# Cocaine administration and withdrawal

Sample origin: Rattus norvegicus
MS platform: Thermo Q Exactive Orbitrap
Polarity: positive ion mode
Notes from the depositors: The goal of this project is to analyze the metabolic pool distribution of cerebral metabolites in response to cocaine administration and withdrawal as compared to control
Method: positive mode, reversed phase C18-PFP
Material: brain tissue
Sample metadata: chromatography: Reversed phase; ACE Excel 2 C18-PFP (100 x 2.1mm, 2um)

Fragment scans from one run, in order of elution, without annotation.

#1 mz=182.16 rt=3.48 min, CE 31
(133.18 427)
(134.13 999)
(135.12 518)
(136.12 92)
(161.03 15)
(161.99 32)
(162.97 18)

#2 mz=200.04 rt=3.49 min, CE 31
(74.15 182)
(100.10 71)
(111.07 47)
(114.22 10)
(117.11 21)
(119.17 14)
(124.13 72)
(125.12 149)
(127.09 15)
(135.21 15)
(137.27 30)
(139.14 40)
(143.11 14)
(153.40 42)
(154.05 490)
(155.23 21)
(157.14 16)
(159.24 12)
(163.29 42)
(167.01 100)
(168.04 48)
(169.18 22)
(171.14 37)
(172.18 38)
(179.86 14)
(181.20 330)
(182.10 999)
(183.10 506)
(184.17 11)
(191.11 13)

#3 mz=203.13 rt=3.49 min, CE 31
(101.30 20)
(102.07 14)
(105.40 12)
(134.07 12)
(154.20 44)
(156.18 37)
(159.08 999)
(160.10 256)
(171.10 33)
(176.32 30)
(184.16 52)
(185.14 56)
(186.14 42)

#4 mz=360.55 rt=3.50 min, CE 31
(117.23 28)
(192.42 48)
(250.19 26)
(263.24 33)
(267.15 33)
(268.37 39)
(276.24 27)
(282.22 31)
(284.93 23)
(288.92 56)
(292.23 23)
(297.24 58)
(299.26 40)
(301.10 25)
(303.45 27)
(311.21 559)
(312.23 999)
(313.22 663)
(314.23 132)
(315.20 72)
(316.64 150)
(317.26 478)
(327.28 65)
(328.26 38)
(329.25 32)
(330.28 25)
(331.22 59)
(338.06 27)
(339.46 42)
(340.23 98)
(341.20 498)
(342.21 438)
(343.17 157)
(344.21 56)
(346.10 41)
(360.32 34)

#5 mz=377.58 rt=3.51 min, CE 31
(135.21 279)
(192.10 108)
(196.17 113)
(228.28 130)
(242.12 171)
(243.06 170)
(258.18 109)
(264.99 115)
(268.15 252)
(269.28 220)
(286.35 98)
(302.13 135)
(313.29 173)
(314.27 101)
(315.36 176)
(316.30 120)
(317.16 158)
(324.24 123)
(330.21 123)
(331.34 144)
(332.17 265)
(333.23 497)
(334.21 545)
(335.36 97)
(341.37 108)
(342.94 175)
(345.40 111)
(346.26 266)
(348.21 102)
(349.29 206)
(358.19 179)
(359.25 449)
(360.32 999)
(361.21 334)
(368.90 526)
(377.38 310)

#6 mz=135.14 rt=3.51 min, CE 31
(89.19 999)
(93.06 10)
(107.04 51)
(117.15 10)
(135.14 142)

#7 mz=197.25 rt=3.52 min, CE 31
(118.19 12)
(119.06 11)
(124.06 999)
(134.39 12)
(135.22 43)
(136.15 18)
(137.14 20)
(149.36 11)
(150.24 26)
(151.11 12)
(154.06 20)
(161.15 13)
(163.10 73)
(164.14 115)
(165.21 61)
(166.16 23)
(168.10 48)
(169.22 44)
(170.02 12)
(178.14 287)
(179.18 173)
(180.18 136)
(181.20 20)
(197.05 12)

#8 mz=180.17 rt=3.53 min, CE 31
(132.14 63)
(133.18 776)
(134.13 999)
(135.14 205)
(160.99 25)
(161.96 39)
(163.13 26)

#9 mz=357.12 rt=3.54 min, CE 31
(251.54 12)
(295.48 11)
(340.13 999)
(340.90 25)
(348.64 639)
(349.38 11)

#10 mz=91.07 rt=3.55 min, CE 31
(58.57 105)
(59.21 181)
(61.14 69)
(62.07 55)
(72.16 999)
(73.18 182)
(74.15 71)

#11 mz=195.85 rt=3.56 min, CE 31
(89.16 12)
(133.21 18)
(134.08 10)
(135.16 11)
(149.04 18)
(151.05 13)
(163.89 999)
(167.05 15)
(177.07 55)
(178.06 79)
(179.09 16)

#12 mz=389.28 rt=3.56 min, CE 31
(312.27 108)
(313.21 999)
(314.22 204)
(324.24 64)
(325.21 463)
(326.23 139)
(342.26 36)
(343.21 155)
(344.20 51)
(370.26 107)
(371.24 825)
(372.29 258)

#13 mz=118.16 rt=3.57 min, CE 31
(72.09 999)
(100.08 22)

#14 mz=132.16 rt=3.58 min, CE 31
(86.13 999)
(114.04 14)

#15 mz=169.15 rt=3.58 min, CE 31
(107.20 19)
(109.13 18)
(123.23 34)
(125.14 11)
(136.98 90)
(140.16 10)
(141.12 147)
(150.12 738)
(151.10 999)
(152.09 22)

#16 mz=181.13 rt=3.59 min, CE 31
(121.07 13)
(132.22 35)
(133.16 679)
(134.13 999)
(135.11 240)
(136.13 21)
(148.94 300)
(160.99 18)
(162.01 34)
(163.06 64)
(164.13 11)

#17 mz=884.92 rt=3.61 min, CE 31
(516.99 18)
(524.36 17)
(566.50 31)
(595.27 45)
(703.66 18)
(735.66 18)
(741.02 17)
(748.71 20)
(755.27 18)
(757.55 204)
(758.71 37)
(767.13 53)
(774.27 64)
(774.95 28)
(792.82 671)
(794.11 35)
(794.98 484)
(795.91 54)
(796.90 18)
(807.40 21)
(808.67 24)
(809.30 181)
(810.88 17)
(828.01 325)
(839.40 114)
(840.08 167)
(841.33 999)
(842.61 44)
(843.40 25)
(844.22 28)
(848.24 31)
(856.62 28)
(858.65 68)
(859.54 219)
(861.20 73)
(862.15 32)

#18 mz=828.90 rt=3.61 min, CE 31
(465.91 28)
(546.40 22)
(647.40 87)
(648.21 19)
(670.34 17)
(683.12 15)
(687.86 47)
(695.24 35)
(696.29 12)
(705.35 29)
(707.26 19)
(707.96 271)
(708.67 13)
(712.13 72)
(712.83 68)
(730.99 13)
(741.55 18)
(748.62 20)
(753.18 321)
(775.39 15)
(776.70 15)
(779.64 55)
(781.41 639)
(782.61 32)
(783.50 21)
(784.47 19)
(789.23 43)
(794.01 25)
(794.75 23)
(798.73 68)
(800.35 20)
(803.20 999)
(804.07 21)
(810.97 71)
(812.52 292)
(816.14 13)

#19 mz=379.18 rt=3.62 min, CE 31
(243.38 11)
(244.16 42)
(245.15 65)
(251.57 16)
(257.26 13)
(258.11 22)
(273.58 21)
(317.37 11)
(319.19 11)
(360.24 26)
(361.07 28)
(362.13 885)
(362.78 36)
(370.68 999)

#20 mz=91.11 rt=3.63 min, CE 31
(59.11 332)
(61.14 97)
(62.60 73)
(63.28 43)
(71.15 64)
(72.15 999)
(73.17 547)
(74.35 43)
(78.89 46)
(91.25 97)

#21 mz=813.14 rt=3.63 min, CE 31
(740.22 50)
(752.35 67)
(754.64 42)
(758.37 55)
(761.67 36)
(766.92 49)
(768.88 37)
(769.82 45)
(773.66 77)
(774.75 123)
(776.93 203)
(777.88 155)
(778.64 83)
(780.08 295)
(781.03 339)
(783.05 201)
(783.80 79)
(784.78 104)
(785.85 94)
(786.87 471)
(788.40 118)
(790.23 648)
(791.17 183)
(792.55 248)
(793.49 112)
(794.32 85)
(794.97 124)
(795.72 186)
(797.06 304)
(797.76 155)
(798.63 213)
(799.24 384)
(800.24 358)
(801.16 257)
(802.22 501)
(802.95 999)

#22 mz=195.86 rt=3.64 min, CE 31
(89.06 14)
(133.19 11)
(151.16 14)
(163.93 999)
(167.08 16)
(177.08 45)
(178.06 59)
(179.14 16)
(181.76 14)

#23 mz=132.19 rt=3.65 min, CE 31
(86.13 999)
(114.05 17)

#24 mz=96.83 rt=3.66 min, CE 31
(55.12 654)
(64.21 39)
(67.09 55)
(68.17 40)
(69.07 999)
(70.04 83)
(79.11 871)
(81.15 33)
(97.12 147)

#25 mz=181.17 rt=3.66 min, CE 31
(132.24 31)
(133.15 636)
(134.14 999)
(135.10 281)
(136.19 27)
(148.99 432)
(160.92 20)
(162.05 34)
(163.10 47)
(164.18 15)

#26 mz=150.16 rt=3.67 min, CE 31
(103.22 11)
(104.15 14)
(107.08 320)
(108.15 21)
(109.18 22)
(117.06 24)
(118.13 11)
(119.09 16)
(120.37 31)
(121.01 210)
(122.11 235)
(123.11 999)
(130.06 138)
(131.09 751)
(132.07 811)
(133.10 214)
(148.11 15)
(150.18 168)

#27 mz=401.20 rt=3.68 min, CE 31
(229.71 13)
(251.55 34)
(273.52 31)
(295.53 40)
(384.21 999)
(385.41 11)
(392.65 990)
(393.26 29)

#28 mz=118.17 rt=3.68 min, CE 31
(72.08 999)
(100.08 25)
(101.03 11)

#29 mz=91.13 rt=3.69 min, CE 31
(59.02 604)
(61.07 119)
(62.12 328)
(63.10 462)
(72.13 999)
(73.13 247)
(91.00 45)

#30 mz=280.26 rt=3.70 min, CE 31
(205.00 12)
(207.24 63)
(219.19 50)
(220.22 11)
(234.24 999)
(235.20 164)
(236.21 74)
(237.28 11)
(263.21 16)

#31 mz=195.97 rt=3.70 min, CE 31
(149.12 13)
(151.07 10)
(164.00 999)
(167.05 11)
(177.10 37)
(178.03 52)
(179.16 15)
(181.79 17)

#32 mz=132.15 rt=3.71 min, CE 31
(86.08 999)
(113.04 12)
(114.13 19)

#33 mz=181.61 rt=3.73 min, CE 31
(133.19 497)
(134.13 999)
(135.14 360)
(136.12 36)
(140.17 24)
(149.01 115)
(150.19 27)
(161.14 19)
(162.03 25)
(163.10 40)
(164.14 18)

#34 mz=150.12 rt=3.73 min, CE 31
(122.14 145)
(123.17 65)
(130.07 121)
(131.07 938)
(132.16 999)
(133.08 91)
(148.20 19)
(150.16 203)

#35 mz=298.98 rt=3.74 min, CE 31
(150.10 999)

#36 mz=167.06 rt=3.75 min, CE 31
(94.97 12)
(105.11 13)
(107.10 43)
(109.14 15)
(111.13 23)
(120.09 329)
(121.17 123)
(123.07 112)
(124.18 11)
(125.16 48)
(134.95 999)
(138.16 116)
(139.17 118)
(147.23 12)
(148.18 61)
(149.07 395)
(150.09 474)
(152.80 45)

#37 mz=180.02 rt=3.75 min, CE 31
(59.10 40)
(105.18 12)
(119.10 86)
(120.14 17)
(121.15 119)
(122.14 13)
(132.06 87)
(133.13 372)
(134.15 220)
(135.19 48)
(146.92 22)
(151.09 64)
(152.23 23)
(161.13 664)
(162.08 145)
(163.16 999)

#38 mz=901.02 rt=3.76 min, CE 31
(535.67 65)
(544.37 85)
(584.30 97)
(593.07 190)
(640.83 136)
(649.26 117)
(650.18 66)
(683.19 51)
(690.86 89)
(691.58 127)
(700.09 197)
(718.16 196)
(719.06 63)
(726.40 185)
(727.08 245)
(728.10 98)
(735.39 94)
(736.14 75)
(773.34 53)
(783.42 199)
(784.22 72)
(792.15 309)
(793.08 81)
(821.81 66)
(839.72 95)
(841.43 57)
(843.22 72)
(848.40 76)
(849.29 72)
(860.06 582)
(863.65 999)
(866.98 204)
(869.74 70)
(882.92 93)
(884.32 64)
(886.28 165)

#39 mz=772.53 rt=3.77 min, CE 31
(527.16 41)
(535.95 45)
(544.53 44)
(548.11 28)
(584.12 48)
(592.81 55)
(593.56 32)
(596.46 125)
(633.90 28)
(635.69 47)
(640.54 52)
(641.48 34)
(649.47 98)
(650.33 26)
(690.71 28)
(691.53 44)
(699.78 46)
(700.69 32)
(713.87 24)
(716.86 185)
(718.07 63)
(719.69 999)
(720.70 67)
(721.99 37)
(726.45 70)
(727.32 74)
(735.52 70)
(736.75 26)
(738.83 97)
(740.88 84)
(741.75 172)
(743.26 92)
(745.81 125)
(746.53 31)
(753.18 30)
(761.23 33)

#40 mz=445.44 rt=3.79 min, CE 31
(133.24 11)
(177.07 12)
(207.59 14)
(221.15 21)
(229.58 40)
(243.20 15)
(251.51 80)
(265.14 14)
(273.52 48)
(274.12 16)
(295.54 76)
(317.47 24)
(339.65 22)
(383.62 20)
(392.66 27)
(406.26 11)
(414.77 27)
(428.25 999)
(429.28 17)
(436.68 506)
(437.36 28)
